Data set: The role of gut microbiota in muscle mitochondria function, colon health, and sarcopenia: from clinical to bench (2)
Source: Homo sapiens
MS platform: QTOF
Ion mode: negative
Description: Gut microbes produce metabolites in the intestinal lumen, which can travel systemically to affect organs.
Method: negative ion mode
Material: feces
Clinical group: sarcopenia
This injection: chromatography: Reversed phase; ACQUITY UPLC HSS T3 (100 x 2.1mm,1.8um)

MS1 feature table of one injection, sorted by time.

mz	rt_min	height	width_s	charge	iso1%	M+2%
195.933	2.08	4.1e2	6	-	-	-
192.066	2.08	3.6e2	4	-	-	-
114.056	2.09	4.5e2	19	-	-	-
983.990	2.09	3.0e2	4	-	-	-
168.887	2.10	9.5e2	100	-	-	-
177.845	2.10	7.5e2	108	-	-	-
364.151	2.10	5.7e2	2	-	-	-
116.928	2.10	4.0e2	15	-	-	-
227.103	2.11	1.2e3	4	-	-	-
201.889	2.11	8.3e2	20	-	-	-
267.096	2.11	3.7e2	2	-	-	-
210.900	2.11	3.1e2	8	-	-	-
119.947	2.11	2.5e2	3	-	-	-
393.893	2.12	3.7e2	19	-	-	-
239.056	2.12	3.6e2	3	-	-	-
251.099	2.13	7.7e2	5	-	-	-
124.891	2.13	4.1e2	59	-	-	-
269.066	2.14	1.2e3	4	-	-	-
232.975	2.14	4.2e2	56	-	-	-
429.908	2.14	3.6e2	2	-	-	-
167.881	2.14	3.1e2	4	-	-	-
181.839	2.14	3.0e2	5	-	-	-
305.043	2.15	5.5e2	3	-	-	-
278.114	2.15	5.1e2	4	-	-	-
215.140	2.15	4.7e2	3	-	-	-
198.907	2.15	2.9e2	8	-	-	-
316.151	2.16	1.7e3	6	-	-	-
117.056	2.16	1.2e3	5	-	-	-
373.172	2.16	6.3e2	12	-	-	-
271.082	2.16	3.4e2	3	-	-	-
241.920	2.16	7.4e2	4	-	-	-
243.917	2.16	4.4e2	4	-	-	-
374.156	2.16	2.5e2	3	-	-	-
211.084	2.17	1.2e3	3	-	-	-
236.056	2.17	9.6e2	6	-	-	-
189.076	2.17	5.2e2	6	-	-	-
261.007	2.17	3.9e2	6	-	-	-
165.913	2.18	6.7e2	47	-	-	-
221.093	2.19	9.6e2	4	-	-	-
346.161	2.19	6.9e2	5	-	-	-
